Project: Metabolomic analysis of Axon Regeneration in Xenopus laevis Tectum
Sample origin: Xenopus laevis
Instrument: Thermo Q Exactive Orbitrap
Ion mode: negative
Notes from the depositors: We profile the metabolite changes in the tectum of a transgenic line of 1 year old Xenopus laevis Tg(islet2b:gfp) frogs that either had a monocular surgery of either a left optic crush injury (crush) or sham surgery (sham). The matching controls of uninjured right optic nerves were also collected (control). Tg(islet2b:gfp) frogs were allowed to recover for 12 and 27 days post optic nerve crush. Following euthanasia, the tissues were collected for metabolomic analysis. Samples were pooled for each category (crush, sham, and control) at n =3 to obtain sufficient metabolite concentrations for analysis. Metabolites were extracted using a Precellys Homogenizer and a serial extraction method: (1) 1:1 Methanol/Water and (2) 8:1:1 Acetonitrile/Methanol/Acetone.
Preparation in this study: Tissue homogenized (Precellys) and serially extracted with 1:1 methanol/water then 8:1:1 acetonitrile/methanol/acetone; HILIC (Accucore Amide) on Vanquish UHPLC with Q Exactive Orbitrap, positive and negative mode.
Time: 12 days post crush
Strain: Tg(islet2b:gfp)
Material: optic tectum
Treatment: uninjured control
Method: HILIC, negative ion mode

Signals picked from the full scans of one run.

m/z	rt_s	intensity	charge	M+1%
177.844	123	1.3e4	-	-
245.752	123	1.0e4	-	-
178.833	123	9.8e3	-	-
206.840	123	9.5e3	-	-
257.819	124	7.2e4	-	-
255.822	124	6.8e4	-	-
259.816	124	2.3e4	-	-
156.056	125	1.4e4	-	-
195.818	125	9.9e3	-	-
198.808	126	2.2e5	1	11
196.811	126	1.3e5	-	-
138.005	126	2.9e4	-	-
197.801	126	2.6e4	-	-
179.841	126	1.1e4	-	-
80.974	128	1.8e5	-	-
197.812	128	4.5e4	-	-
195.815	129	3.3e4	-	-
195.806	129	3.1e4	-	-
197.814	129	2.5e4	-	-
82.971	131	6.8e4	-	-
344.979	133	2.3e4	-	-
186.002	134	3.8e5	-	-
186.103	134	3.3e5	1	13
200.119	134	3.3e5	1	12
222.830	134	3.1e5	-	-
114.016	134	3.1e5	1	3
212.885	134	3.0e5	-	-
157.872	134	2.7e5	-	-
328.128	134	2.6e5	1	14
185.865	134	2.4e5	-	-
224.803	134	2.2e5	-	-
139.001	134	2.0e5	-	-
186.897	134	1.8e5	-	-
265.878	134	1.7e5	-	-
300.097	134	1.7e5	-	-
239.904	134	1.5e5	-	-
138.859	134	1.4e5	-	-
314.113	134	1.4e5	-	-
245.895	134	1.2e5	-	-
159.878	134	1.1e5	-	-
168.886	134	1.1e5	-	-
148.007	134	1.0e5	-	-
146.938	134	1.0e5	-	-
238.858	134	1.0e5	-	-
180.899	134	9.6e4	-	-
141.867	134	9.5e4	-	-
207.918	134	9.5e4	-	-
226.802	134	9.5e4	-	-
157.870	134	9.1e4	-	-
172.084	134	9.1e4	-	-
170.870	134	8.4e4	-	-
224.909	134	8.4e4	-	-
178.880	134	8.1e4	-	-
287.078	134	7.1e4	-	-
158.846	134	6.9e4	-	-
196.811	134	6.7e4	-	-
240.855	134	6.4e4	-	-
332.123	134	6.2e4	-	-
267.875	134	6.1e4	-	-
220.814	134	6.1e4	-	-
143.864	134	5.9e4	-	-
189.931	134	5.8e4	-	-
218.817	134	5.7e4	-	-
161.875	134	5.6e4	-	-
172.867	134	5.6e4	-	-
105.959	134	4.7e4	-	-
249.849	134	4.7e4	-	-
180.973	134	4.7e4	-	-
188.894	134	4.6e4	-	-
213.917	134	4.6e4	-	-
111.019	134	4.5e4	-	-
248.961	134	4.4e4	-	-
264.136	134	4.3e4	-	-
248.887	134	4.1e4	-	-
345.184	134	4.1e4	-	-
213.883	134	3.8e4	-	-
175.981	134	3.4e4	-	-
251.846	134	3.4e4	-	-
206.113	134	3.4e4	-	-
215.877	134	3.4e4	-	-
228.799	134	3.2e4	-	-
275.825	134	3.2e4	-	-
166.833	134	3.2e4	-	-
263.115	134	3.1e4	-	-
128.959	134	3.0e4	-	-
210.867	134	2.9e4	-	-
231.932	134	2.9e4	-	-
249.099	134	2.8e4	-	-
170.884	134	2.8e4	-	-
242.896	134	2.7e4	-	-
372.131	134	2.6e4	-	-
228.010	134	2.5e4	-	-
161.842	134	2.5e4	-	-
172.082	134	2.5e4	-	-
246.125	134	2.2e4	-	-
236.081	134	2.1e4	-	-
172.063	134	1.9e4	-	-
220.834	134	1.8e4	-	-
133.991	134	1.7e4	-	-
381.161	134	1.7e4	-	-
71.520	134	1.6e4	-	-
379.209	134	1.6e4	-	-
172.110	134	1.5e4	-	-
145.050	134	1.3e4	-	-
91.004	134	1.3e4	-	-
178.833	134	1.2e4	-	-
225.827	134	1.0e4	-	-
178.977	136	1.9e4	-	-
126.935	137	1.2e4	-	-
139.001	138	3.5e5	-	-
114.016	138	3.4e5	-	-
292.897	138	3.2e5	-	-
138.859	138	3.2e5	-	-
164.836	138	3.2e5	-	-
92.006	138	3.0e5	-	-
300.097	138	2.8e5	1	14
212.885	138	2.7e5	-	-
197.890	138	2.7e5	-	-
210.884	138	2.6e5	-	-
159.869	138	2.5e5	-	-
314.113	138	2.5e5	1	15
180.899	138	2.4e5	-	-
146.938	138	2.3e5	-	-
224.909	138	2.3e5	-	-
232.764	138	2.2e5	-	-
185.865	138	2.2e5	-	-
170.870	138	2.1e5	-	-
164.004	138	2.0e5	-	-
191.000	138	1.9e5	-	-
230.766	138	1.9e5	-	-
186.897	138	1.8e5	-	-
148.007	138	1.8e5	-	-
244.807	138	1.7e5	-	-
125.899	138	1.7e5	1	8
594.323	138	1.6e5	1	41
246.805	138	1.5e5	1	23
172.091	138	1.5e5	-	-
178.880	138	1.5e5	-	-
234.762	138	1.4e5	-	-
238.858	138	1.4e5	-	-
391.190	138	1.3e5	1	16
141.867	138	1.2e5	-	-
172.867	138	1.2e5	-	-
114.989	138	1.1e5	-	-
332.124	138	1.1e5	1	13
178.815	138	1.1e5	-	-
287.079	138	1.1e5	-	-
135.970	138	1.1e5	-	-
159.878	138	9.7e4	-	-
168.887	138	9.5e4	-	-
235.926	138	9.4e4	-	-
125.898	138	9.0e4	1	15
345.184	138	8.8e4	1	26
255.771	138	8.6e4	-	-
107.993	138	8.6e4	-	-
264.136	138	8.5e4	-	-
386.075	138	8.3e4	1	22
325.185	138	8.0e4	-	-
176.817	138	7.9e4	-	-
138.005	138	7.7e4	-	-
142.896	138	7.3e4	-	-
231.932	138	7.3e4	-	-
188.933	138	7.2e4	-	-
159.886	138	7.1e4	-	-
180.973	138	7.0e4	-	-
206.013	138	6.9e4	-	-
232.109	138	6.9e4	-	-
205.840	138	6.8e4	-	-
206.113	138	6.8e4	-	-
315.735	138	6.8e4	-	-
253.773	138	6.7e4	-	-
248.887	138	6.7e4	-	-
162.982	138	6.6e4	-	-
314.729	138	6.6e4	-	-
260.141	138	6.6e4	1	20
248.961	138	6.5e4	-	-
105.959	138	6.2e4	-	-
180.878	138	6.2e4	-	-
195.906	138	5.9e4	-	-
128.959	138	5.8e4	-	-
229.791	138	5.6e4	-	-
277.131	138	5.6e4	-	-
111.019	138	5.6e4	-	-
267.749	138	5.5e4	-	-
246.125	138	5.3e4	-	-
311.169	138	5.3e4	1	25
122.893	138	5.1e4	-	-
175.981	138	5.1e4	-	-
498.281	138	4.9e4	1	31
310.734	138	4.9e4	-	-
249.100	138	4.9e4	-	-
305.964	138	4.8e4	-	-
298.943	138	4.8e4	-	-
146.965	138	4.7e4	-	-
313.737	138	4.6e4	-	-
129.975	138	4.5e4	-	-
213.917	138	4.3e4	-	-
168.989	138	4.2e4	-	-
265.148	138	4.1e4	-	-
236.759	138	3.8e4	-	-
